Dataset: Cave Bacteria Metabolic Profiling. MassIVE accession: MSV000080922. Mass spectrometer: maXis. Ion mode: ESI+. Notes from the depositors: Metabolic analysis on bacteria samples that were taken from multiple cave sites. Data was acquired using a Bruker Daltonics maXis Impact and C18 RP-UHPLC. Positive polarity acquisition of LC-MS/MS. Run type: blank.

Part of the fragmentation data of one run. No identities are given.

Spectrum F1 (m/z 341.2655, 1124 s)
large at m/z 341.2666.
medium at m/z 144.1014, 119.0790, 149.1392, 339.2379, 134.1063, 109.9239, 263.2375, 189.1308, 133.1023, 312.2398, 165.1641, 306.2520, 296.1683, 298.2199, 305.2058, 141.0987, 284.2995.

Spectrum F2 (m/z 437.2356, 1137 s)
large at m/z 437.2349.
medium at m/z 113.0596, 177.1462, 161.0794, 202.0478, 375.1842, 171.0011, 151.0752, 184.8911, 177.1774, 319.3755, 176.1418, 205.1877, 221.2240, 264.1511, 419.3470, 130.1037, 206.0457.

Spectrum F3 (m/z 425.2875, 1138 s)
large at m/z 425.2858, 172.0996.
medium at m/z 184.8914, 210.1087, 136.1212, 109.1023, 187.1515, 377.2122, 423.2270, 235.0910, 383.4107, 216.1036, 338.1992, 190.0615, 385.2461, 135.0796, 158.0830, 379.2186.

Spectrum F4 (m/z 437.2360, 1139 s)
large at m/z 437.2357.
medium at m/z 231.1275, 392.2577, 245.0665, 238.0721, 168.1048, 251.1217, 346.3595, 369.3165, 151.1485, 311.9240, 128.9387, 172.0946, 310.9768, 184.8945, 274.0966, 346.8184, 434.3652.

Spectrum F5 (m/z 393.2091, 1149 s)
large at m/z 393.2082, 149.0216, 184.8876.
medium at m/z 234.2017, 331.1707, 238.7502, 107.0913, 105.0319, 134.0626, 391.2112, 121.0283, 289.2172, 123.1191, 168.0349, 150.0513, 219.1090, 391.3312, 247.8249.

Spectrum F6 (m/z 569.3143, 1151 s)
large at m/z 569.3130, 184.8855.
medium at m/z 509.2169, 284.3030, 448.6661, 353.8128, 163.9072, 171.0791, 523.3173, 167.1449, 226.9909, 316.2218, 308.0812, 158.9722, 226.0754, 285.3027, 463.7464, 523.5038.

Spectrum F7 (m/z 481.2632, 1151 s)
large at m/z 481.2616.
medium at m/z 254.0977, 172.0979, 284.8090, 479.2323, 252.8729, 261.1100, 419.4120, 389.8047, 479.3098, 271.0935, 251.0358, 343.1753, 158.9632, 401.0143, 123.1147, 184.8818, 478.5252.

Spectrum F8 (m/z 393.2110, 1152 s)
large at m/z 393.2084, 184.8903.
medium at m/z 149.0229, 391.2503, 106.0674, 107.0852, 267.0926, 184.9904, 207.1713, 175.0170, 97.1020, 159.0147, 150.0288, 158.0861, 167.0343, 306.2555, 325.2359, 172.1024.

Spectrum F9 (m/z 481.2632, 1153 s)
large at m/z 481.2639.
medium at m/z 184.8876, 224.8873, 411.1646, 169.9888, 422.3767, 359.2927, 298.2245, 360.9260, 314.2276, 148.9813, 284.8461, 359.2060, 95.0852, 282.1351, 224.0832, 437.2699, 259.0712.

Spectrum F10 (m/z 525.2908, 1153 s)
large at m/z 525.2887.
medium at m/z 184.8905, 252.8781, 523.2670, 320.8681, 60.9383, 275.1045, 352.0911, 286.2670, 168.1408, 242.8497, 340.3079, 283.0073, 386.1751, 465.2928, 344.7681, 499.2274, 226.0962.

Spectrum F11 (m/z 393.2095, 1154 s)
large at m/z 393.2101, 172.1004, 184.8887.
medium at m/z 149.0193, 137.0970, 143.0011, 218.8356, 61.0159, 311.1134, 332.1797, 116.9799, 134.1064, 150.0239, 71.9402, 149.0613, 174.9894, 170.9959, 171.9955.

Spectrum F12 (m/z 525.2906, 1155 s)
large at m/z 525.2870, 184.8887, 252.8773.
medium at m/z 346.7830, 523.2843, 523.6041, 205.1223, 301.1425, 252.0646, 387.2074, 160.9281, 184.9121, 320.8695, 375.9703, 154.0140, 169.9734, 314.9577, 382.1120.

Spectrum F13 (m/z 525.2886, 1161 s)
large at m/z 525.2894.
medium at m/z 184.8909, 223.1735, 326.9580, 185.8890, 308.9398, 317.2970, 311.8536, 212.0753, 98.9855, 299.8144, 275.0088, 182.8929, 249.1125, 523.6262, 230.8947, 275.2693.
small at m/z 184.9335.

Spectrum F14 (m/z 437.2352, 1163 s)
large at m/z 437.2394.
medium at m/z 319.3755, 222.0407, 347.1775, 184.8849, 318.8357, 307.1014, 407.2280, 213.1187, 339.8204, 349.8530, 200.9895, 196.1271, 198.1561, 372.7540, 107.9736, 249.1254, 265.7850.

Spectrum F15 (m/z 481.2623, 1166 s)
large at m/z 481.2630.
medium at m/z 172.0947, 173.1001, 254.1011, 164.9217, 396.9567, 190.9973, 339.1577, 268.8891, 343.7860, 390.7899, 366.9977, 451.0357, 252.1309, 330.9674, 437.2370, 439.0261, 234.0256.

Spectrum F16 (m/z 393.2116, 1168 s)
large at m/z 393.2078.
medium at m/z 189.0020, 200.0213, 149.0189, 268.7586, 239.0975, 251.2351, 167.0369, 183.0489, 348.3230, 158.9797, 176.9843, 137.0900, 163.9988, 184.8866, 185.0144, 140.9863, 185.8918.

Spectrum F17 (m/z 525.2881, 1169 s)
large at m/z 525.2867.
medium at m/z 252.8758, 246.0754, 260.9234, 501.3966, 284.9028, 302.7864, 289.2914, 107.0851, 183.0029, 212.0896, 241.0684, 476.2122, 173.0788, 462.0947, 523.2784, 127.9607, 228.9143.

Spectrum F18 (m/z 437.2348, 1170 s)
large at m/z 437.2366, 184.8869.
medium at m/z 172.0970, 121.1025, 158.9619, 118.9661, 260.7918, 225.8569, 266.8422, 334.8148, 157.0230, 339.2669, 367.2445, 139.0471, 171.0243, 202.9951, 248.0219, 349.8154.

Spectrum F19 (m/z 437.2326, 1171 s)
large at m/z 437.2366.
medium at m/z 184.8880, 399.3713, 233.1137, 143.0009, 222.0818, 332.8118, 201.9993, 175.0325, 257.2025, 226.0749, 253.0907, 268.0644, 328.7752, 202.1067, 367.2063, 112.0282, 172.1001.

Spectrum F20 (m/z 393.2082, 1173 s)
large at m/z 393.2061.
medium at m/z 136.0816, 145.0143, 292.1690, 308.0982, 333.1982, 167.0264, 179.0422, 260.8336, 283.0338, 203.1793, 347.9479, 174.9967, 189.0050, 184.8929, 272.9128, 325.8768, 255.0616.

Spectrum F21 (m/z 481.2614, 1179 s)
large at m/z 481.2607.
medium at m/z 284.8145, 291.1609, 402.2291, 245.0850, 166.9135, 130.0809, 254.0943, 328.1019, 425.2205, 460.4386, 332.9553, 218.0510, 242.0634, 158.0760, 205.9456, 259.1254, 146.9718.

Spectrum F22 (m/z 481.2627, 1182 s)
large at m/z 481.2604.
medium at m/z 228.2383, 300.8355, 277.8974, 340.1318, 255.1062, 172.0918, 386.2726, 478.2188, 128.9589, 233.0836, 236.1374, 245.0912, 125.0321, 120.9845, 339.2855, 287.9510, 289.1665.

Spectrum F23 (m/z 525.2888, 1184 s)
large at m/z 525.2888.
medium at m/z 515.2947, 378.2667, 203.1086, 172.0966, 278.8858, 286.9164, 458.7938, 200.8880, 495.3841, 342.1806, 417.6754, 444.7880, 453.1866, 120.9889, 185.8890, 198.9992, 233.0806.
